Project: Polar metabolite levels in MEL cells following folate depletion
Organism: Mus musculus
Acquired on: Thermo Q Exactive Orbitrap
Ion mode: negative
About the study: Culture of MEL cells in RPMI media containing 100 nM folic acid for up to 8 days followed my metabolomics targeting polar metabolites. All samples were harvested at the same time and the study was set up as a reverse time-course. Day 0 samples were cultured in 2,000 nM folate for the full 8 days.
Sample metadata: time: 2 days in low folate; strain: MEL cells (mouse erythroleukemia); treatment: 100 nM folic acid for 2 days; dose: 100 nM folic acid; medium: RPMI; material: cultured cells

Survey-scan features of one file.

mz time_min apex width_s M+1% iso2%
134.865 12.70 3.5e4 23 - -
72.993 12.70 3.5e4 23 - -
410.915 12.74 1.3e5 21 - -
422.089 12.74 1.2e5 14 - -
153.986 12.74 9.2e4 19 - -
190.934 12.74 6.3e4 19 - -
432.910 12.74 4.8e4 21 - -
205.833 12.74 3.7e4 26 - -
118.952 12.74 3.5e4 71 - -
448.875 12.74 3.1e4 14 - -
309.173 12.74 3.0e4 14 - -
85.030 12.78 4.2e5 9 - -
117.020 12.78 3.7e5 91 - -
189.005 12.78 1.7e5 16 - -
229.013 12.78 1.7e5 38 - -
410.928 12.78 1.6e5 27 - -
426.892 12.78 8.7e4 26 - -
145.051 12.78 5.8e4 147 - -
152.535 12.78 4.6e4 12 - -
147.067 12.78 3.4e4 21 - -
252.054 12.78 3.4e4 9 - -
128.036 12.82 5.3e5 14 - -
349.043 12.82 3.5e5 16 11 -
125.900 12.82 1.9e5 37 - -
276.984 12.82 1.4e5 12 - -
83.014 12.82 1.1e5 21 - -
127.004 12.82 8.5e4 103 - -
278.999 12.82 7.2e4 57 - -
73.030 12.82 6.6e4 21 - -
214.834 12.82 6.4e4 42 - -
137.941 12.82 5.3e4 35 - -
163.062 12.82 4.8e4 231 - -
175.033 12.82 3.7e4 21 - -
312.951 12.82 3.6e4 21 - -
154.088 12.82 3.5e4 284 - -
275.987 12.82 3.2e4 14 - -
649.182 12.82 3.0e4 9 - -
78.959 12.86 2.1e5 7 - -
367.053 12.86 1.6e5 71 - -
154.966 12.86 8.7e4 19 - -
390.950 12.86 7.1e4 27 - -
354.962 12.86 5.9e4 14 - -
197.959 12.86 4.9e4 127 - -
196.867 12.86 4.2e4 35 - -
297.884 12.86 3.7e4 16 - -
151.052 12.86 3.5e4 19 - -
404.133 12.86 3.0e4 12 - -
107.934 12.90 1.1e5 238 - -
265.149 12.90 6.5e4 332 - -
157.051 12.90 4.2e4 64 - -
261.988 12.90 3.9e4 16 - -
295.886 12.90 3.9e4 22 - -
467.083 12.90 3.4e4 11 - -
197.987 12.94 3.5e5 22 9 -
524.985 12.94 2.9e5 15 - -
313.005 12.94 2.7e5 59 - -
338.050 12.94 2.5e5 15 - -
191.011 12.94 2.1e5 22 - -
116.983 12.94 1.8e5 14 - -
312.009 12.94 7.9e4 40 - -
546.954 12.94 5.7e4 21 44 -
272.974 12.94 5.1e4 14 - -
118.999 12.94 3.7e4 56 - -
337.043 12.94 3.3e4 19 - -
78.959 12.98 2.8e5 18 - -
242.962 12.98 3.9e4 135 - -
603.897 12.98 3.9e4 23 - -
374.969 12.98 3.8e4 28 - -
326.044 12.98 3.3e4 9 - -
219.052 12.98 3.0e4 35 - -
260.489 12.98 3.0e4 23 - -
176.936 13.02 7.9e4 52 - -
540.958 13.02 7.7e4 12 - -
551.947 13.02 6.4e4 11 - -
562.935 13.02 5.2e4 18 - -
190.951 13.02 4.4e4 23 - -
152.535 13.02 4.0e4 23 - -
153.997 13.02 3.9e4 19 - -
286.950 13.02 3.7e4 11 - -
213.187 13.02 3.4e4 52 - -
257.926 13.02 3.0e4 246 - -
559.933 13.04 5.3e5 17 15 -
362.052 13.04 3.1e5 17 10 -
272.472 13.04 1.5e5 16 - -
370.022 13.04 1.0e5 17 - -
574.908 13.04 6.0e4 14 - -
220.505 13.07 1.8e5 17 - -
581.915 13.07 1.4e5 17 - -
191.013 13.07 1.3e5 25 - -
279.462 13.07 1.1e5 16 - -
565.936 13.07 8.2e4 19 - -
532.969 13.07 7.4e4 14 51 -
99.020 13.07 4.0e4 14 - -
94.978 13.07 3.8e4 27 - -
191.005 13.07 2.9e4 13 - -
128.036 13.09 4.8e5 130 - -
87.009 13.09 2.4e5 10 - -
191.030 13.09 1.4e5 15 - -
125.900 13.09 1.2e5 7 - -
440.073 13.09 7.9e4 17 - -
136.965 13.09 5.9e4 7 - -
295.997 13.09 5.3e4 28 - -
385.064 13.09 4.1e4 38 - -
219.533 13.09 3.2e4 18 - -
96.978 13.11 1.9e5 10 - -
289.011 13.11 9.6e4 13 - -
326.189 13.11 4.1e4 21 - -
155.072 13.11 3.2e4 145 - -
237.008 13.11 3.1e4 9 - -
116.983 13.14 3.6e5 21 - -
601.012 13.14 5.7e4 13 - -
376.101 13.14 4.0e4 14 - -
164.985 13.14 3.6e4 140 - -
248.024 13.16 7.2e4 13 - -
191.033 13.16 5.8e4 24 - -
386.931 13.16 5.3e4 13 - -
225.526 13.19 5.6e4 18 - -
244.047 13.19 4.7e4 12 - -
226.182 13.19 3.8e4 196 - -
140.036 13.19 3.3e4 354 - -
497.974 13.21 5.7e4 16 - -
204.035 13.21 4.7e4 13 - -
190.931 13.21 4.2e4 22 - -
158.994 13.21 3.9e4 28 - -
512.997 13.21 3.5e4 10 - -
475.050 13.24 3.4e5 13 15 -
174.018 13.24 3.3e5 102 - -
136.965 13.24 2.9e5 10 - -
99.009 13.24 2.0e5 111 - -
497.032 13.24 8.7e4 13 - -
154.976 13.24 4.7e4 21 - -
309.173 13.24 3.2e4 182 - -
72.970 13.24 3.1e4 194 - -
96.978 13.26 1.8e5 10 - -
491.014 13.26 6.0e4 16 - -
356.977 13.26 5.7e4 49 - -
314.909 13.26 5.1e4 12 - -
551.045 13.26 4.4e4 13 - -
269.249 13.26 4.2e4 119 - -
240.055 13.26 3.2e4 10 - -
498.511 13.26 3.1e4 9 - -
361.043 13.29 7.1e4 15 - -
349.043 13.31 4.8e5 16 15 -
312.997 13.31 6.3e4 13 - -
240.872 13.34 4.4e4 30 - -
238.871 13.34 3.4e4 21 - -
117.020 13.36 2.7e5 56 - -
365.038 13.39 4.0e4 22 - -
336.329 13.41 3.4e4 96 - -
142.999 13.46 9.0e4 19 - -
288.951 13.49 3.9e4 68 - -
96.978 13.54 1.6e5 46 - -
537.980 13.54 6.1e4 18 - -
210.973 13.54 4.8e4 122 - -
175.017 13.54 4.2e4 30 - -
175.033 13.54 4.0e4 24 - -
279.471 13.56 3.4e4 21 - -
253.003 13.61 4.1e4 51 - -
132.868 13.64 1.4e5 33 - -
226.997 13.64 1.3e5 67 - -
347.027 13.64 9.9e4 24 - -
134.866 13.64 9.8e4 25 - -
228.994 13.64 4.3e4 51 - -
136.965 13.66 7.7e4 10 - -
208.935 13.66 6.7e4 61 - -
136.864 13.66 4.2e4 33 - -
223.799 13.66 3.9e4 34 - -
205.833 13.66 3.4e4 31 - -
188.940 13.71 8.9e4 54 - -
228.933 13.71 5.6e4 52 - -
204.914 13.71 4.9e4 55 - -
255.020 13.71 3.2e4 34 - -
210.932 13.71 3.0e4 131 - -
145.099 13.73 1.9e5 19 - -
125.901 13.73 1.6e5 68 - -
194.869 13.73 3.6e4 31 - -
320.897 13.78 3.3e4 54 - -
153.113 13.81 2.0e5 21 - -
516.969 13.81 7.4e4 22 - -
170.998 13.81 5.7e4 191 - -
203.835 13.81 3.2e4 45 - -
146.046 13.86 2.3e5 6 - -
351.059 13.86 1.7e5 6 - -
238.021 13.86 8.0e4 34 - -
132.031 13.86 3.6e4 48 - -
258.922 13.88 8.8e4 321 - -
114.937 13.88 7.0e4 25 - -
276.933 13.88 4.8e4 263 - -
296.884 13.88 3.0e4 55 - -
298.915 13.93 5.4e4 52 - -
328.881 13.93 3.4e4 24 - -
262.908 13.96 4.1e4 57 - -
256.891 13.96 3.5e4 58 - -
272.884 14.01 4.3e4 33 - -
222.916 14.03 1.1e5 55 - -
116.940 14.06 3.9e4 333 - -
444.954 14.08 3.2e4 46 - -
254.016 14.13 4.1e5 96 - -
289.021 14.13 3.3e5 13 12 -
313.932 14.13 1.1e5 21 - -
